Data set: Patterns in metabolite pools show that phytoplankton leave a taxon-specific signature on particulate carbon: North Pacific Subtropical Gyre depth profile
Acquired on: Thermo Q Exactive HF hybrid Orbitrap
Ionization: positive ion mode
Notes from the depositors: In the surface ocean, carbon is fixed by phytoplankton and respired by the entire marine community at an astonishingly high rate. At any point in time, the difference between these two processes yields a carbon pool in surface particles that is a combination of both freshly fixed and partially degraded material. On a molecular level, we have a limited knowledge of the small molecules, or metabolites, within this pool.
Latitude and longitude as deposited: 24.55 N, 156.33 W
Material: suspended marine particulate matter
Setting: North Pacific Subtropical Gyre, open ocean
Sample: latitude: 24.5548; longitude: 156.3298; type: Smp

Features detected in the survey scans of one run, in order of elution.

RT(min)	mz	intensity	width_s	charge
11.35	413.324	9.6e4	4	1
11.35	391.342	7.9e4	4	1
11.37	369.298	5.2e4	4	1
11.37	364.342	4.1e4	4	1
11.37	353.324	4.1e4	3	1
11.39	91.030	7.3e4	9	-
11.41	403.233	4.1e4	3	-
11.45	598.453	3.1e4	9	1
11.48	111.021	2.1e5	10	-
11.50	554.427	3.7e4	10	1
11.52	123.046	3.8e4	2	-
11.54	510.401	3.8e4	10	1
11.55	216.096	3.8e4	19	-
11.55	123.046	3.2e4	5	-
11.57	111.044	7.6e4	2	-
11.57	216.096	3.7e4	5	-
11.58	156.991	8.2e4	30	-
11.58	111.021	2.1e5	8	-
11.58	95.050	8.3e4	12	-
11.60	466.375	3.7e4	10	1
11.61	336.326	3.2e4	3	1
11.64	94.547	3.2e4	8	-
11.65	422.348	3.5e4	10	-
11.67	127.039	2.5e5	2	-
11.67	111.044	4.5e4	2	-
11.67	216.096	3.5e4	2	-
11.68	111.021	2.1e5	4	-
11.69	256.264	2.0e5	3	1
11.69	317.314	4.0e4	3	-
11.70	284.295	5.2e4	3	1
11.70	216.096	3.3e4	6	-
11.70	123.046	3.3e4	6	-
11.72	131.035	3.4e4	4	-
11.72	383.277	3.3e4	10	-
11.74	111.021	2.0e5	2	-
11.78	111.021	2.1e5	7	-
11.78	284.331	5.7e4	5	1
11.79	504.311	6.4e4	6	1
11.79	476.280	2.0e5	6	1
11.79	481.235	5.6e4	6	1
11.79	459.253	3.8e4	6	-
11.80	441.242	1.8e5	6	1
11.81	216.095	3.9e4	22	-
11.83	127.039	2.2e5	2	-
11.83	111.044	5.5e4	3	-
11.83	216.096	4.2e4	35	-
11.83	131.035	3.2e4	5	-
11.86	100.113	2.0e5	662	-
11.86	95.050	6.7e4	9	-
11.88	519.370	4.1e4	4	2
11.90	409.314	4.7e5	3	1
11.90	425.288	2.5e5	3	1
11.90	420.332	1.2e5	3	1
11.90	171.138	1.1e5	3	1
11.90	403.306	6.7e4	3	1
11.90	408.313	4.0e4	3	-
11.92	111.021	2.1e5	11	-
11.96	270.316	6.1e4	4	1
11.96	94.546	3.8e4	11	-
11.97	156.991	7.5e4	11	-
11.97	131.035	3.3e4	3	-
12.02	131.035	3.1e4	4	-
12.04	111.021	1.7e5	2	-
12.05	312.677	4.3e4	230	-
12.07	548.391	5.1e4	5	2
12.09	156.991	7.2e4	21	-
12.10	111.021	2.0e5	17	-
12.12	593.367	5.5e4	5	1
12.14	131.035	3.3e4	7	-
12.15	310.311	3.1e4	3	1
12.18	430.390	4.1e4	4	1
12.19	123.049	1.7e5	59	-
12.21	131.035	3.2e4	7	-
12.22	94.546	3.9e4	10	-
12.24	577.412	6.6e4	4	2
12.25	130.534	3.0e5	347	-
12.28	271.275	3.2e5	3	1
12.32	95.050	4.9e4	25	-
12.36	216.096	3.7e4	7	-
12.37	284.295	1.0e5	3	1
12.39	597.919	3.5e4	4	2
12.39	606.433	6.6e4	4	2
12.40	111.021	1.6e5	3	-
12.44	111.020	1.7e5	2	-
12.46	111.021	1.8e5	10	-
12.47	156.991	6.4e4	12	-
12.47	94.546	3.5e4	18	-
12.50	131.035	3.8e4	6	-
12.54	635.454	7.1e4	4	2
12.54	554.177	4.0e4	3	1
12.56	626.940	3.7e4	4	2
12.61	131.035	3.1e4	11	-
12.66	111.021	1.9e5	5	-
12.66	95.050	1.1e5	12	-
12.66	100.076	2.6e5	27	1
12.66	199.181	1.8e5	12	1
12.66	187.127	1.6e5	13	1
12.66	198.185	1.5e5	15	1
12.66	169.141	1.3e5	22	1
12.66	185.115	1.2e5	17	1
12.66	215.090	1.1e5	22	-
12.66	228.232	8.8e4	12	1
12.66	172.153	6.7e4	13	-
12.66	216.095	4.9e4	17	-
12.66	182.027	3.6e4	22	-
12.66	164.136	3.5e4	20	-
12.66	293.157	3.1e4	10	-
12.67	111.021	1.9e5	1	-
12.67	216.096	6.6e4	9	1
12.67	113.060	4.1e4	15	-
12.67	278.027	3.6e4	12	-
12.67	199.054	3.2e4	17	-
12.68	664.474	7.6e4	4	2
12.68	156.991	6.6e4	7	-
12.68	180.073	5.5e4	17	2
12.69	107.071	6.2e4	21	-
12.69	655.961	4.5e4	5	2
12.73	384.348	2.2e5	3	1
12.73	338.342	2.0e5	3	1
12.73	111.021	1.9e5	3	-
12.73	228.196	3.3e4	5	-
12.74	94.546	3.6e4	9	-
12.77	195.121	4.2e4	341	-
12.78	111.021	1.9e5	9	-
12.80	91.030	8.4e4	81	-
12.80	216.095	5.1e4	8	-
12.82	693.495	7.2e4	4	2
12.82	684.982	4.0e4	5	2
12.86	156.991	6.1e4	7	-
12.87	95.050	4.9e4	28	-
12.89	111.021	1.7e5	8	-
12.90	131.035	3.2e4	7	-
12.94	722.516	7.0e4	4	2
12.95	371.316	7.3e4	4	1
12.95	714.003	3.7e4	4	2
12.97	156.991	6.0e4	7	-
12.97	216.096	4.3e4	15	-
12.97	131.035	3.2e4	6	-
13.03	156.991	5.4e4	3	-
13.05	751.537	5.5e4	4	2
13.05	156.991	4.8e4	3	-
13.06	111.021	1.7e5	5	-
13.07	104.037	3.8e4	386	-
13.09	156.991	5.0e4	7	-
13.11	413.267	4.1e4	4	1
13.12	216.096	3.5e4	14	-
13.13	111.021	1.6e5	17	-
13.16	628.195	4.7e4	3	1
13.16	772.045	3.2e4	5	2
13.17	780.558	4.4e4	5	2
13.24	156.991	4.8e4	3	-
13.27	809.579	4.6e4	4	2
13.27	131.035	3.2e4	3	-
13.28	216.096	3.9e4	13	-
13.30	94.546	3.2e4	12	-
13.31	111.021	1.4e5	7	-
13.32	156.991	5.4e4	7	-
13.39	111.021	1.4e5	9	-
13.42	94.546	3.2e4	6	-
13.51	111.021	1.4e5	3	-
13.51	419.316	4.7e4	10	1
13.60	435.411	3.9e5	3	1
13.60	111.021	1.3e5	6	-
13.60	453.422	5.3e4	3	1
13.60	434.405	3.5e4	3	-
13.61	156.991	4.9e4	12	-
13.66	187.127	1.5e5	18	1
13.66	228.232	6.5e4	18	1
13.66	216.096	5.9e4	11	-
13.66	180.073	3.9e4	15	2
13.66	309.131	3.2e4	10	-
13.67	199.181	1.4e5	16	1
13.67	198.185	1.4e5	17	1
13.67	95.050	4.7e4	29	-
13.68	216.094	4.6e4	6	-
13.69	111.021	1.6e5	9	-
13.71	205.017	9.5e4	292	-
13.71	702.214	4.3e4	3	1
13.74	91.030	9.4e4	245	-
13.76	156.991	4.7e4	9	-
13.77	216.096	4.8e4	13	-
13.79	92.038	1.6e5	437	-
13.81	477.293	6.1e4	3	1
13.84	111.021	1.4e5	9	-
13.89	447.347	1.6e5	37	1
13.89	531.409	1.1e5	3	1
13.94	156.991	4.2e4	60	-
14.05	509.505	4.2e4	4	1
14.05	394.405	3.8e4	3	1
14.11	368.425	1.2e5	5	1
14.19	453.421	2.4e5	3	1
14.19	434.405	1.1e5	3	-
14.19	432.392	4.8e4	3	1
14.20	111.021	1.2e5	11	-
14.30	536.166	6.5e4	3	1
14.37	111.021	1.1e5	10	-
14.39	111.021	1.2e5	2	-
14.42	105.045	8.0e4	360	-
14.43	543.544	1.2e5	5	1
14.43	559.518	9.9e4	6	1
14.43	582.594	6.9e4	5	1
14.45	216.095	4.3e4	22	-
14.50	216.096	3.6e4	22	-
14.56	111.021	1.1e5	3	-
14.60	111.021	1.0e5	3	-
14.64	111.021	9.4e4	11	-
14.64	520.437	3.9e4	3	1
14.65	515.414	5.4e4	3	1
14.65	532.440	3.5e4	3	1
14.77	610.185	3.5e4	3	1
14.79	571.576	1.0e5	6	1
14.80	587.550	8.5e4	8	1
14.80	610.625	5.3e4	7	1
14.86	111.021	8.8e4	4	-
14.91	663.455	3.4e5	4	1
14.91	708.513	1.2e5	4	1
14.91	680.481	6.9e4	4	1
14.99	111.021	8.5e4	57	-
15.07	216.095	3.3e4	11	-
15.10	216.096	3.4e4	14	-
15.14	593.599	1.6e5	7	1
15.52	216.095	3.3e4	10	-
15.56	182.033	6.6e4	429	-
15.66	216.096	3.3e4	9	-
15.90	216.095	3.2e4	21	-
17.01	247.167	4.6e4	222	-
17.02	144.102	6.0e4	180	1
17.21	104.108	9.8e4	103	-
17.26	102.128	3.6e4	218	-
17.27	123.092	5.0e4	210	1
17.44	225.196	7.2e4	129	1
17.65	130.534	1.5e5	35	-
17.66	110.522	5.9e4	34	-
17.71	114.559	5.9e4	33	-
17.74	205.017	1.3e5	32	-
17.74	111.021	1.1e5	30	-
17.74	112.018	4.1e4	32	-
17.76	94.066	2.3e5	103	1
17.77	139.988	5.5e4	33	-
17.77	109.023	4.2e4	34	-
17.81	132.531	5.0e4	30	-
17.84	131.534	1.2e5	32	-
17.91	200.147	1.9e5	154	-
17.91	181.015	4.2e4	33	-
17.92	329.157	3.2e4	82	-
17.93	445.241	4.1e4	70	-
17.94	162.043	2.8e5	116	-
17.94	144.982	2.9e5	42	-
17.94	146.981	1.3e5	40	-
17.95	182.985	5.0e4	28	1
17.95	210.088	3.8e4	123	1
17.95	226.035	3.8e4	35	-
17.96	309.131	3.3e4	64	-
17.98	173.082	4.0e4	1	-
17.99	111.092	3.0e5	1	-
17.99	112.087	2.5e5	1	-
17.99	126.103	2.0e5	1	-
17.99	151.098	1.2e5	2	-
17.99	165.114	7.4e4	2	-
18.00	125.071	3.6e5	2	-
